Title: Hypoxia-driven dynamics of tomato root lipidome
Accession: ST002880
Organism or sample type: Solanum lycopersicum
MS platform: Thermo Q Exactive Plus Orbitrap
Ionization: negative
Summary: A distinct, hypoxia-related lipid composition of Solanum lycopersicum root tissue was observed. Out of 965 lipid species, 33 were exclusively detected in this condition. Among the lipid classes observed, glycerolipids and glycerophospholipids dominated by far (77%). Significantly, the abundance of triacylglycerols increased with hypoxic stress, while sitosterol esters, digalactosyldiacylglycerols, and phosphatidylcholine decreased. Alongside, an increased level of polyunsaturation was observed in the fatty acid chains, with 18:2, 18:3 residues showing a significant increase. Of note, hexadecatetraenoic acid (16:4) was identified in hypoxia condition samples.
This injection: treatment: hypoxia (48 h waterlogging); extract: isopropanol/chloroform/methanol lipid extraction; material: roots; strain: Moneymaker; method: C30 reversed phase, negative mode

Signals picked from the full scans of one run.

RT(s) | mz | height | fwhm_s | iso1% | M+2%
814 | 683.4662 | 3.4e5 | 24 | - | -
814 | 117.9237 | 1.6e5 | 54 | - | -
814 | 158.9675 | 1.5e5 | 35 | - | -
814 | 115.9150 | 1.4e5 | 33 | - | -
814 | 680.4878 | 1.0e5 | 16 | 46 | -
814 | 721.5034 | 8.1e4 | 14 | 41 | -
814 | 112.9895 | 7.1e4 | 39 | - | -
816 | 128.9273 | 1.3e5 | 23 | - | -
816 | 160.8917 | 8.0e4 | 45 | - | -
816 | 116.9307 | 7.5e4 | 23 | - | -
816 | 115.9591 | 6.8e4 | 22 | - | -
816 | 159.9817 | 6.0e4 | 23 | - | -
816 | 840.4719 | 5.8e4 | 16 | 60 | -
817 | 772.5138 | 4.0e5 | 13 | 37 | 12
817 | 739.5406 | 2.6e5 | 11 | - | -
817 | 136.8905 | 1.9e5 | 19 | - | -
817 | 159.0409 | 1.0e5 | 19 | - | -
817 | 338.8577 | 7.5e4 | 19 | - | -
817 | 116.9691 | 5.5e4 | 23 | - | -
819 | 158.9683 | 1.4e5 | 27 | - | -
819 | 333.8561 | 1.2e5 | 19 | - | -
819 | 484.2498 | 8.3e4 | 13 | - | -
819 | 709.4820 | 8.3e4 | 31 | 56 | -
819 | 115.9405 | 7.7e4 | 27 | - | -
819 | 781.5472 | 7.6e4 | 11 | - | -
819 | 407.1688 | 6.8e4 | 27 | - | -
819 | 135.8936 | 6.5e4 | 22 | - | -
819 | 693.4503 | 6.3e4 | 22 | 42 | -
819 | 737.5475 | 6.1e4 | 14 | - | -
820 | 113.9876 | 5.8e5 | 42 | - | -
820 | 793.5149 | 2.8e5 | 8 | 43 | -
820 | 764.5230 | 1.9e5 | 11 | 62 | -
820 | 786.5738 | 1.3e5 | 14 | 37 | -
820 | 274.8960 | 1.2e5 | 18 | - | -
820 | 228.9055 | 1.0e5 | 24 | - | -
820 | 330.8571 | 1.0e5 | 18 | - | -
820 | 157.9000 | 9.7e4 | 23 | - | -
820 | 439.2521 | 7.5e4 | 13 | - | -
820 | 116.9678 | 5.5e4 | 40 | - | -
822 | 142.9279 | 5.8e5 | 30 | - | -
822 | 189.9204 | 4.4e5 | 36 | - | -
822 | 259.9007 | 4.2e5 | 19 | - | -
822 | 145.9301 | 4.1e5 | 24 | - | -
822 | 226.9781 | 2.8e5 | 21 | - | -
822 | 303.8986 | 2.5e5 | 19 | 25 | -
822 | 160.9174 | 2.3e5 | 23 | - | -
822 | 784.5141 | 2.2e5 | 13 | 54 | -
822 | 134.9206 | 2.1e5 | 27 | - | -
822 | 112.9801 | 2.1e5 | 25 | - | -
822 | 213.9102 | 2.0e5 | 21 | 18 | -
822 | 113.0232 | 1.9e5 | 18 | - | -
822 | 684.4696 | 1.7e5 | 24 | 25 | -
822 | 597.1889 | 1.5e5 | 19 | 51 | -
822 | 101.9227 | 1.5e5 | 21 | - | -
822 | 342.8551 | 1.4e5 | 27 | - | -
822 | 114.9885 | 1.2e5 | 39 | - | -
822 | 770.5347 | 1.1e5 | 10 | - | -
822 | 119.9230 | 9.6e4 | 21 | - | -
822 | 629.1270 | 9.6e4 | 13 | - | -
822 | 335.8562 | 9.2e4 | 18 | - | -
822 | 176.9124 | 7.8e4 | 21 | - | -
822 | 583.1370 | 7.6e4 | 14 | - | -
822 | 257.9082 | 6.6e4 | 22 | - | -
822 | 261.9142 | 6.2e4 | 27 | - | -
824 | 114.9327 | 6.8e5 | 27 | - | -
824 | 130.9278 | 3.6e5 | 11 | - | -
824 | 102.9305 | 2.0e5 | 10 | - | -
824 | 336.8557 | 1.8e5 | 19 | - | -
824 | 158.9820 | 1.4e5 | 20 | - | -
824 | 210.9160 | 1.4e5 | 18 | - | -
824 | 260.8990 | 1.4e5 | 18 | - | -
824 | 653.5122 | 1.2e5 | 16 | 50 | -
824 | 101.9400 | 1.1e5 | 22 | - | -
824 | 437.2059 | 1.1e5 | 27 | 29 | -
824 | 417.8760 | 1.0e5 | 18 | - | -
824 | 332.8554 | 7.6e4 | 18 | - | -
824 | 242.9057 | 7.1e4 | 19 | - | -
824 | 340.8597 | 5.5e4 | 37 | - | -
825 | 100.9245 | 4.9e5 | 27 | - | -
825 | 199.8504 | 3.1e5 | 19 | - | -
825 | 160.9783 | 2.6e5 | 30 | 11 | -
825 | 201.8584 | 2.6e5 | 19 | - | -
825 | 131.9144 | 2.6e5 | 23 | 16 | -
825 | 256.9064 | 2.0e5 | 19 | - | -
825 | 115.9236 | 1.4e5 | 28 | - | -
825 | 115.9158 | 1.4e5 | 19 | - | -
825 | 198.8638 | 1.4e5 | 18 | - | -
825 | 341.8575 | 1.3e5 | 24 | - | -
825 | 112.9456 | 1.2e5 | 12 | - | -
825 | 334.8548 | 1.1e5 | 19 | - | -
825 | 160.9900 | 1.0e5 | 23 | - | -
825 | 160.9345 | 8.2e4 | 21 | - | -
825 | 206.9722 | 7.5e4 | 29 | - | -
825 | 146.9379 | 6.6e4 | 19 | - | -
825 | 202.8569 | 6.3e4 | 19 | - | -
825 | 190.9205 | 5.8e4 | 24 | - | -
827 | 643.1787 | 2.7e5 | 38 | 55 | 22
827 | 112.9447 | 1.3e5 | 34 | - | -
827 | 115.8783 | 1.2e5 | 22 | - | -
827 | 158.9084 | 1.1e5 | 22 | - | -
827 | 159.8929 | 9.4e4 | 47 | - | -
827 | 156.8939 | 8.5e4 | 41 | - | -
827 | 164.8945 | 6.9e4 | 10 | - | -
827 | 116.8856 | 6.6e4 | 32 | - | -
827 | 112.9978 | 6.5e4 | 26 | - | -
827 | 180.9726 | 6.4e4 | 30 | - | -
827 | 206.8827 | 6.1e4 | 21 | - | -
827 | 214.9089 | 5.9e4 | 13 | - | -
827 | 483.1959 | 5.6e4 | 28 | - | -
829 | 112.9805 | 1.6e5 | 18 | - | -
829 | 113.0247 | 7.0e4 | 32 | - | -
830 | 727.5120 | 7.0e5 | 15 | - | -
830 | 764.5459 | 2.7e5 | 13 | 49 | 11
832 | 551.1990 | 7.8e4 | 24 | 37 | -
834 | 951.4903 | 1.1e5 | 18 | - | -
834 | 754.5295 | 8.2e4 | 13 | - | -
834 | 836.5808 | 6.3e4 | 15 | 45 | -
836 | 756.5189 | 1.5e5 | 16 | - | -
836 | 475.3795 | 8.6e4 | 16 | 33 | -
837 | 916.5391 | 6.7e4 | 17 | - | -
837 | 733.5030 | 6.2e4 | 16 | 41 | -
838 | 728.5152 | 1.8e5 | 14 | - | -
838 | 774.5736 | 7.7e4 | 15 | - | -
838 | 757.5221 | 6.0e4 | 17 | 40 | -
839 | 802.4987 | 6.8e4 | 11 | - | -
839 | 742.5350 | 6.5e4 | 17 | - | -
841 | 592.4353 | 6.8e4 | 15 | 46 | -
842 | 952.4916 | 6.3e4 | 15 | - | -
842 | 806.5725 | 8.6e4 | 15 | - | -
844 | 112.9978 | 5.5e4 | 10 | - | -
845 | 770.5349 | 1.3e5 | 15 | 40 | -
845 | 891.5452 | 1.1e5 | 8 | 51 | -
847 | 937.5352 | 7.6e4 | 7 | 77 | -
848 | 797.5429 | 7.7e4 | 12 | - | -
850 | 718.4755 | 1.0e5 | 25 | 23 | -
850 | 743.4875 | 1.0e5 | 11 | 52 | -
852 | 100.9245 | 1.9e5 | 14 | - | -
852 | 130.9277 | 1.6e5 | 12 | - | -
852 | 592.5287 | 8.7e4 | 15 | 33 | -
853 | 835.5348 | 3.4e5 | 11 | 56 | 15
853 | 790.5611 | 3.3e5 | 15 | 43 | 15
853 | 716.5148 | 1.5e5 | 11 | - | -
853 | 840.5766 | 9.7e4 | 13 | 52 | -
855 | 397.3689 | 4.3e5 | 13 | 31 | -
855 | 529.5316 | 1.9e5 | 11 | 31 | -
856 | 642.5204 | 1.6e5 | 13 | - | -
856 | 687.5221 | 1.5e5 | 15 | - | -
856 | 565.5098 | 1.1e5 | 13 | 41 | -
856 | 176.9124 | 7.4e4 | 13 | - | -
856 | 115.9600 | 5.9e4 | 10 | - | -
856 | 159.0391 | 5.6e4 | 23 | - | -
858 | 113.9249 | 6.5e5 | 16 | - | -
858 | 717.4720 | 2.6e5 | 24 | - | -
858 | 600.5211 | 1.7e5 | 14 | - | -
858 | 812.5458 | 1.7e5 | 16 | 56 | -
858 | 987.6266 | 1.4e5 | 11 | 71 | 28
858 | 688.5117 | 1.3e5 | 8 | - | -
858 | 601.5245 | 1.1e5 | 8 | - | -
858 | 437.2060 | 9.4e4 | 16 | 20 | -
858 | 112.9977 | 6.2e4 | 18 | - | -
858 | 675.4640 | 5.7e4 | 13 | 51 | -
860 | 118.9228 | 4.6e5 | 10 | - | -
860 | 134.8934 | 3.0e5 | 27 | - | -
860 | 112.9875 | 1.4e5 | 23 | - | -
860 | 112.9448 | 1.3e5 | 10 | - | -
860 | 128.9273 | 9.2e4 | 16 | - | -
860 | 145.9257 | 8.6e4 | 34 | - | -
860 | 158.9080 | 7.8e4 | 10 | - | -
860 | 668.5095 | 6.3e4 | 13 | 32 | -
860 | 119.9230 | 6.2e4 | 13 | - | -
861 | 133.9224 | 5.7e5 | 10 | - | -
861 | 200.8583 | 4.0e5 | 11 | - | -
861 | 697.4820 | 2.7e5 | 16 | 50 | 15
861 | 112.9801 | 1.9e5 | 22 | - | -
861 | 259.9009 | 1.6e5 | 11 | - | -
861 | 695.4664 | 1.4e5 | 21 | - | -
861 | 226.9782 | 1.4e5 | 11 | - | -
861 | 160.9174 | 1.4e5 | 18 | - | -
861 | 342.8551 | 1.2e5 | 16 | - | -
861 | 303.8985 | 1.2e5 | 8 | - | -
861 | 341.8574 | 1.1e5 | 18 | - | -
861 | 115.9150 | 1.0e5 | 8 | - | -
861 | 786.5724 | 1.0e5 | 11 | 37 | -
861 | 115.9236 | 9.4e4 | 30 | - | -
861 | 158.9097 | 8.3e4 | 19 | - | -
861 | 115.8785 | 8.1e4 | 8 | - | -
861 | 115.9231 | 7.6e4 | 19 | - | -
861 | 256.9063 | 7.4e4 | 11 | - | -
861 | 669.4509 | 7.3e4 | 11 | - | -
861 | 157.9000 | 6.4e4 | 24 | - | -
861 | 144.9587 | 6.3e4 | 23 | - | -
861 | 116.9315 | 6.3e4 | 25 | - | -
861 | 343.8528 | 6.1e4 | 11 | - | -
861 | 274.8959 | 6.1e4 | 6 | - | -
861 | 160.9345 | 6.0e4 | 16 | - | -
861 | 407.1689 | 5.7e4 | 13 | - | -
863 | 145.9301 | 2.2e5 | 28 | - | -
863 | 643.1788 | 1.8e5 | 11 | 53 | 11
863 | 112.9809 | 1.4e5 | 22 | - | -
863 | 580.4950 | 1.2e5 | 15 | 51 | -
863 | 199.8505 | 1.2e5 | 10 | - | -
863 | 102.9305 | 1.2e5 | 21 | - | -
863 | 807.5302 | 1.1e5 | 11 | 39 | -
863 | 158.9815 | 1.0e5 | 22 | - | -
863 | 115.9151 | 9.7e4 | 22 | - | -
863 | 201.8585 | 9.3e4 | 10 | - | -
863 | 213.9103 | 9.2e4 | 16 | - | -
863 | 146.9266 | 8.1e4 | 15 | - | -
863 | 113.0243 | 7.3e4 | 16 | - | -
863 | 336.8558 | 6.7e4 | 8 | - | -
863 | 228.9055 | 6.6e4 | 14 | - | -
863 | 340.8596 | 5.9e4 | 8 | - | -
863 | 115.9610 | 5.9e4 | 11 | - | -
863 | 210.9159 | 5.8e4 | 24 | - | -
863 | 260.8992 | 5.6e4 | 8 | - | -
865 | 796.5985 | 9.4e4 | 14 | - | -
865 | 159.0404 | 7.6e4 | 26 | - | -
869 | 112.9977 | 6.4e4 | 19 | - | -
871 | 455.3745 | 8.9e4 | 13 | 40 | -
872 | 676.4934 | 7.7e4 | 15 | 53 | -
874 | 133.9224 | 3.7e5 | 8 | - | -
874 | 146.9225 | 3.5e5 | 92 | - | -
874 | 781.5733 | 1.4e5 | 16 | 45 | -
874 | 136.8905 | 1.0e5 | 13 | - | -
875 | 854.5926 | 1.6e5 | 15 | 53 | 20
875 | 863.4378 | 1.5e5 | 16 | 58 | 27
876 | 113.9249 | 4.5e5 | 10 | - | -
876 | 814.4339 | 2.0e5 | 13 | 58 | 23
876 | 862.4394 | 9.2e4 | 15 | - | -
877 | 782.4963 | 6.4e4 | 16 | 42 | -
878 | 158.9815 | 6.8e4 | 14 | - | -
879 | 165.0399 | 4.2e5 | 7 | - | -
879 | 747.5187 | 3.7e5 | 14 | 46 | 13
879 | 239.0595 | 2.4e5 | 9 | - | -
879 | 313.0787 | 2.1e5 | 9 | 24 | 18
879 | 223.0280 | 1.0e5 | 17 | - | -
879 | 149.0085 | 8.1e4 | 6 | - | -
883 | 778.5611 | 8.0e4 | 11 | 56 | 24
886 | 773.5343 | 4.1e5 | 14 | 49 | 14
888 | 702.5082 | 9.8e4 | 17 | - | -
888 | 965.5059 | 6.3e4 | 11 | 76 | 22
889 | 112.9976 | 6.2e4 | 14 | - | -
891 | 800.5453 | 5.4e5 | 14 | 48 | -
891 | 861.5503 | 4.3e5 | 14 | 52 | 18
891 | 113.9249 | 4.0e5 | 10 | - | -
891 | 248.9603 | 6.6e4 | 16 | - | -
892 | 112.9803 | 1.5e5 | 27 | - | -
895 | 975.6265 | 5.7e5 | 11 | 55 | 17
895 | 158.9824 | 7.2e4 | 8 | - | -
896 | 566.4793 | 2.5e5 | 9 | 34 | -
896 | 812.5435 | 7.0e4 | 14 | 52 | -
896 | 112.9969 | 5.8e4 | 19 | - | -
898 | 849.5500 | 2.8e5 | 9 | 38 | -
898 | 987.6269 | 1.6e5 | 9 | 56 | 24
898 | 112.9450 | 1.3e5 | 10 | - | -
898 | 804.5762 | 8.0e4 | 11 | 49 | -
900 | 133.9224 | 5.2e5 | 14 | - | -
900 | 698.4856 | 6.4e4 | 23 | - | -
901 | 112.9802 | 1.9e5 | 18 | - | -
901 | 115.9149 | 9.9e4 | 14 | - | -
901 | 731.4877 | 6.8e4 | 26 | - | -
904 | 101.9323 | 5.9e5 | 14 | - | -
904 | 786.5298 | 3.8e5 | 13 | 43 | 10
904 | 708.5461 | 2.4e5 | 13 | - | -
904 | 113.0245 | 8.1e4 | 34 | - | -
906 | 837.5740 | 1.5e5 | 10 | 42 | -
906 | 443.3534 | 1.4e5 | 10 | 25 | -
906 | 122.0235 | 1.0e5 | 225 | - | -
908 | 114.9328 | 6.5e5 | 16 | - | -
908 | 685.4818 | 4.9e5 | 27 | 44 | 14
908 | 134.8934 | 4.9e5 | 37 | - | -
908 | 119.9230 | 1.0e5 | 23 | - | -
908 | 115.9601 | 9.9e4 | 26 | - | -
908 | 711.4978 | 7.7e4 | 18 | - | -
908 | 799.5588 | 6.3e4 | 10 | - | -
909 | 766.5398 | 4.7e5 | 11 | 48 | 14
909 | 100.9246 | 4.6e5 | 16 | - | -
909 | 226.9782 | 3.1e5 | 14 | - | -
909 | 158.9812 | 1.4e5 | 37 | - | -
909 | 198.8638 | 1.2e5 | 19 | - | -
909 | 697.4817 | 1.1e5 | 25 | - | -
909 | 334.8548 | 1.1e5 | 34 | - | -
909 | 330.8572 | 1.0e5 | 18 | - | -
909 | 135.8936 | 6.9e4 | 32 | - | -
909 | 332.8554 | 6.5e4 | 18 | - | -
909 | 144.9282 | 6.4e4 | 24 | - | -
909 | 242.9057 | 6.3e4 | 19 | - | -
911 | 142.9279 | 5.4e5 | 23 | - | -
911 | 259.9007 | 3.7e5 | 19 | - | -
911 | 146.9221 | 3.2e5 | 26 | - | -
911 | 130.9278 | 3.2e5 | 33 | - | -
911 | 201.8584 | 2.2e5 | 18 | - | -
911 | 134.9206 | 2.2e5 | 27 | - | -
911 | 112.9452 | 1.4e5 | 32 | - | -
911 | 260.8992 | 1.3e5 | 16 | - | -
911 | 118.9315 | 1.2e5 | 37 | - | -
911 | 274.8960 | 1.1e5 | 14 | - | -
911 | 338.8576 | 9.0e4 | 18 | - | -
911 | 407.1689 | 7.8e4 | 26 | - | -
911 | 144.9173 | 6.1e4 | 23 | - | -
911 | 304.8991 | 5.5e4 | 14 | - | -
912 | 114.9327 | 6.6e5 | 11 | - | -
912 | 256.9064 | 2.0e5 | 16 | - | -
912 | 115.8785 | 1.1e5 | 24 | - | -
912 | 158.9088 | 1.0e5 | 32 | - | -
912 | 551.1990 | 9.8e4 | 14 | 23 | -
912 | 335.8564 | 9.1e4 | 16 | - | -
912 | 417.8759 | 8.9e4 | 18 | - | -
912 | 115.9228 | 8.7e4 | 33 | - | -
912 | 116.8858 | 6.7e4 | 41 | - | -
912 | 116.9229 | 5.6e4 | 27 | - | -
914 | 112.9804 | 1.9e5 | 28 | - | -
914 | 115.9152 | 1.4e5 | 37 | - | -
914 | 333.8561 | 1.1e5 | 23 | - | -
914 | 629.1270 | 1.0e5 | 18 | 57 | -
914 | 115.9405 | 8.1e4 | 42 | - | -
916 | 643.1789 | 3.8e5 | 35 | 47 | 18
916 | 136.8905 | 1.7e5 | 37 | - | -
916 | 336.8558 | 1.5e5 | 35 | - | -
916 | 158.9675 | 1.3e5 | 44 | - | -
916 | 447.3847 | 1.0e5 | 11 | 39 | -
916 | 583.1366 | 9.7e4 | 16 | 38 | -
916 | 116.9678 | 5.7e4 | 37 | - | -
919 | 144.9770 | 1.2e5 | 11 | - | -
919 | 812.5815 | 1.0e5 | 13 | - | -
919 | 519.4057 | 6.8e4 | 11 | 45 | -
919 | 770.5345 | 6.8e4 | 16 | - | -
920 | 112.9805 | 2.0e5 | 32 | - | -
920 | 112.9977 | 6.6e4 | 19 | - | -
922 | 773.5343 | 1.4e5 | 16 | 49 | -
924 | 778.5608 | 1.8e5 | 13 | 44 | 11
924 | 877.4539 | 1.1e5 | 14 | 50 | -
924 | 728.4568 | 6.6e4 | 11 | - | -
925 | 567.3824 | 2.9e5 | 11 | 41 | 34
927 | 702.5085 | 5.1e5 | 13 | 42 | 14
927 | 951.5139 | 1.2e5 | 11 | 91 | 35
927 | 159.0415 | 7.4e4 | 26 | - | -
928 | 130.9278 | 2.8e5 | 18 | - | -
928 | 157.9000 | 1.1e5 | 42 | - | -
930 | 142.9278 | 4.5e5 | 15 | - | -
930 | 761.5342 | 2.5e5 | 13 | 38 | 14
930 | 101.9227 | 1.2e5 | 37 | - | -
930 | 766.5401 | 1.0e5 | 11 | - | -
930 | 274.8959 | 9.4e4 | 11 | - | -
930 | 954.6594 | 9.3e4 | 10 | 59 | -
930 | 937.6124 | 8.1e4 | 10 | - | -
930 | 582.5106 | 8.1e4 | 13 | 44 | -
932 | 784.5497 | 5.6e4 | 13 | 39 | -
933 | 754.5398 | 5.2e5 | 11 | 41 | 13
933 | 799.5583 | 3.3e5 | 13 | 52 | 17
933 | 146.9380 | 8.2e4 | 81 | - | -
935 | 180.9726 | 9.7e4 | 141 | - | -
935 | 524.3597 | 6.2e4 | 10 | - | -
937 | 112.9802 | 2.0e5 | 32 | - | -
937 | 523.3562 | 1.1e5 | 11 | - | -
937 | 112.9975 | 7.4e4 | 7 | - | -
938 | 842.5922 | 4.9e5 | 13 | 51 | 16
938 | 431.3532 | 1.2e5 | 11 | 38 | -
940 | 551.1992 | 1.3e5 | 13 | - | -
941 | 601.3436 | 4.3e5 | 13 | 37 | 57
941 | 113.0233 | 2.1e5 | 19 | - | -
941 | 788.5466 | 1.1e5 | 18 | 46 | -
941 | 814.5610 | 8.0e4 | 13 | 47 | -
943 | 146.9221 | 3.2e5 | 19 | - | -
943 | 597.1890 | 2.2e5 | 45 | - | -
943 | 715.3365 | 1.1e5 | 11 | 31 | 61
943 | 173.9254 | 1.0e5 | 255 | - | -
943 | 787.5505 | 9.7e4 | 15 | - | -
943 | 206.9722 | 7.7e4 | 50 | - | -
943 | 863.5662 | 5.9e4 | 13 | - | -
945 | 963.6269 | 2.4e5 | 15 | 76 | 21
945 | 127.0388 | 7.6e4 | 193 | - | -
946 | 825.5741 | 2.2e5 | 13 | 59 | 16
948 | 587.4685 | 5.4e5 | 16 | 38 | 12
948 | 130.9277 | 3.3e5 | 6 | - | -
950 | 701.4611 | 6.7e4 | 10 | - | -
951 | 158.9101 | 7.9e4 | 16 | - | -
951 | 112.9977 | 7.9e4 | 23 | - | -
951 | 119.9333 | 5.8e4 | 19 | - | -
953 | 145.9301 | 4.0e5 | 35 | - | -
953 | 479.3743 | 1.4e5 | 11 | - | -
953 | 579.2994 | 1.4e5 | 13 | 33 | -
953 | 115.9608 | 1.0e5 | 26 | - | -
953 | 591.3575 | 7.0e4 | 13 | - | -
953 | 146.9302 | 6.5e4 | 26 | - | -
953 | 116.8866 | 6.4e4 | 29 | - | -
954 | 533.2942 | 8.5e4 | 14 | - | -
954 | 144.9161 | 7.5e4 | 39 | - | -
954 | 391.3571 | 5.7e4 | 10 | - | -
956 | 182.9878 | 1.5e5 | 398 | - | -
958 | 812.5454 | 3.1e5 | 13 | 50 | -
958 | 989.6425 | 8.1e4 | 14 | 69 | -
958 | 299.9192 | 5.9e4 | 40 | - | -
958 | 144.9801 | 5.8e4 | 31 | - | -
959 | 690.5084 | 2.8e5 | 13 | 39 | 14
959 | 158.9813 | 1.2e5 | 32 | - | -
959 | 242.9057 | 8.5e4 | 26 | - | -
959 | 164.8946 | 6.2e4 | 45 | - | -
961 | 130.9277 | 3.7e5 | 13 | - | -
961 | 749.5345 | 2.1e5 | 13 | 51 | -
